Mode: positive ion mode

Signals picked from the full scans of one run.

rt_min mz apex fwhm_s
6.08 353.092 1.2e1 3
6.08 137.989 4.6e0 4
6.09 145.933 1.5e1 8
6.10 182.979 1.8e1 6
6.11 629.143 2.3e1 4
6.11 110.020 2.2e1 41
6.12 111.522 6.1e0 4
6.12 207.071 4.5e0 6
6.13 112.960 1.1e1 4
6.13 149.959 1.0e1 3
6.14 113.020 4.1e0 4
6.15 115.969 1.8e1 11
6.15 509.148 6.1e0 4
6.16 143.960 1.2e1 4
6.17 117.950 1.3e1 5
6.18 100.011 5.1e0 3
6.19 241.889 1.5e1 8
6.19 156.967 1.4e1 8
6.19 147.970 7.1e0 5
6.20 169.984 2.1e1 5
6.20 100.509 1.3e1 7
6.20 111.521 1.2e1 3
6.20 659.207 1.2e1 5
6.21 478.145 1.1e1 5
6.21 139.998 9.1e0 4
6.21 112.517 8.1e0 4
6.21 143.035 5.1e0 5
6.23 112.964 1.2e1 4
6.24 557.173 2.5e1 6
6.25 117.932 9.1e0 6
6.26 258.889 8.1e0 2
6.26 236.940 5.1e0 6
6.27 102.092 7.1e0 5
6.28 331.078 1.2e1 4
6.29 111.519 1.0e1 12
6.31 430.139 3.6e1 5
6.31 241.888 1.5e1 11
6.32 169.978 1.5e1 7
6.33 179.139 1.7e1 3
6.34 113.014 5.1e0 4
6.37 142.986 5.1e0 4
6.38 102.093 8.1e0 5
6.38 801.225 3.6e1 4
6.38 778.248 2.3e1 3
6.39 177.054 2.1e1 5
6.39 100.010 4.1e0 6
6.42 112.960 8.1e0 5
6.43 797.270 1.4e1 4
6.44 110.019 2.3e1 8
6.46 729.223 2.2e1 5
6.46 145.928 1.1e1 5
6.48 169.981 1.8e1 6
6.49 102.029 9.0e0 3
6.49 145.933 1.8e1 9
6.49 102.504 3.0e0 4
6.50 139.990 1.9e1 7
6.50 113.020 5.4e0 4
6.50 147.966 4.1e0 4
6.51 160.970 5.1e0 4
6.52 149.956 8.1e0 7
6.52 144.981 4.1e0 4
6.53 140.975 8.1e0 4
6.53 153.954 5.1e0 4
6.55 158.001 1.4e1 6
6.55 169.976 1.5e1 7
6.55 130.006 1.1e1 6
6.55 149.950 1.0e1 4
6.55 111.521 1.0e1 5
6.55 101.506 4.1e0 6
6.55 111.742 3.0e0 5
6.57 110.519 5.1e0 7
6.58 112.017 3.3e1 24
6.58 113.015 8.1e0 5
6.59 142.970 1.0e1 3
6.59 117.968 7.1e0 3
6.59 185.987 4.1e0 3
6.59 102.130 3.0e0 4
6.60 699.164 4.6e0 5
6.60 153.005 4.1e0 4
6.61 182.986 1.3e1 3
6.62 100.007 4.1e0 5
6.63 115.964 2.1e1 4
6.63 112.965 1.9e1 4
6.64 110.019 2.3e1 9
6.64 139.987 1.5e1 7
6.64 114.970 1.3e1 5
6.65 143.962 1.2e1 4
6.66 156.989 6.6e0 4
6.66 154.994 2.2e1 4
6.66 158.004 1.8e1 6
6.67 195.988 3.0e0 4
6.69 112.514 6.1e0 3
6.70 243.891 5.1e0 3
6.71 803.255 6.1e0 4
6.71 147.972 4.1e0 8
6.72 176.980 5.6e0 4
6.73 117.933 1.3e1 10
6.74 159.967 1.3e1 4
6.74 130.002 6.5e0 3
6.75 127.969 5.1e0 4
6.76 115.967 1.7e1 4
6.76 137.962 6.1e0 3
6.76 102.097 5.1e0 5
6.77 110.515 3.0e0 5
6.78 154.992 2.2e1 4
6.78 182.993 1.5e1 3
6.79 102.031 8.8e0 2
6.80 186.954 3.8e1 4
6.80 171.998 1.4e1 3
6.80 111.519 1.0e1 9
6.80 176.976 5.1e0 3
6.81 111.985 2.3e1 14
6.81 139.992 1.4e1 7
6.81 130.007 5.1e0 4
6.82 243.882 7.1e0 5
6.82 159.961 1.4e1 6
6.82 112.514 5.1e0 3
6.83 143.960 1.7e1 6
6.84 110.019 2.7e1 18
6.84 124.960 5.1e0 4
6.87 110.522 3.0e0 5
6.88 156.973 1.4e1 5
6.89 111.523 1.4e1 3
6.89 184.982 1.1e1 4
6.89 243.897 3.0e0 4
6.90 115.965 1.8e1 8
6.91 139.988 1.4e1 8
6.92 111.985 2.3e1 8
6.93 114.969 1.0e1 9
6.94 169.981 1.9e1 5
6.94 102.090 8.1e0 5
6.94 492.160 4.1e0 4
6.97 113.014 4.1e0 4
6.98 100.509 1.9e1 24
6.98 187.966 1.0e1 3
7.00 112.961 1.9e1 6
7.00 101.509 4.1e0 3
7.01 102.018 1.0e1 2
7.02 115.970 1.6e1 6
7.03 113.018 1.0e1 4
7.04 160.967 4.1e0 5
7.04 143.963 1.6e1 10
7.04 147.973 5.1e0 4
7.05 129.954 8.1e0 3
7.05 127.967 5.1e0 5
7.06 140.960 6.1e0 5
7.07 112.017 3.5e1 21
7.07 142.960 5.2e0 5
7.09 154.992 2.1e1 3
7.09 131.976 7.1e0 5
7.09 110.521 4.1e0 5
7.09 102.096 9.1e0 3
7.10 167.145 5.1e0 3
7.12 712.220 1.3e1 3
7.13 177.130 1.3e1 4
7.13 361.282 7.1e0 4
7.13 301.073 6.1e0 4
7.14 713.380 2.7e1 3
7.14 139.985 1.9e1 7
7.14 163.040 1.6e1 5
7.15 149.131 2.3e1 8
7.15 362.145 1.3e1 3
7.15 145.961 9.0e0 3
7.15 194.578 5.1e0 9
7.15 165.986 5.1e0 4
7.15 163.045 1.3e1 5
7.16 257.198 1.5e1 4
7.17 178.126 3.0e0 3
7.18 111.981 1.8e1 8
7.18 158.000 1.1e1 4
7.19 497.150 1.8e1 7
7.19 386.173 8.1e0 6
7.20 115.964 2.3e1 5
7.20 235.167 1.2e1 4
7.21 266.065 2.9e1 3
7.21 145.930 1.5e1 9
7.21 112.520 1.1e1 5
7.22 307.090 2.1e1 3
7.23 113.016 5.1e0 3
7.24 102.127 4.1e0 4
7.25 126.960 6.2e0 7
7.26 111.516 1.1e1 3
7.26 156.966 1.3e1 5
7.27 528.166 2.6e1 5
7.28 159.964 1.4e1 6
7.29 140.954 6.5e0 8
7.30 110.518 6.1e0 9
7.31 142.971 1.0e1 7
7.32 169.980 1.8e1 7
7.33 171.996 1.7e1 5
7.33 303.890 1.0e1 4
7.33 149.954 9.6e0 2
7.33 100.012 8.1e0 8
7.34 528.150 1.7e1 3
7.34 112.519 1.0e1 5
7.36 139.985 1.4e1 4
7.37 111.519 1.2e1 17
7.37 111.984 3.2e1 5
7.38 156.966 1.3e1 6
7.38 145.933 1.3e1 6
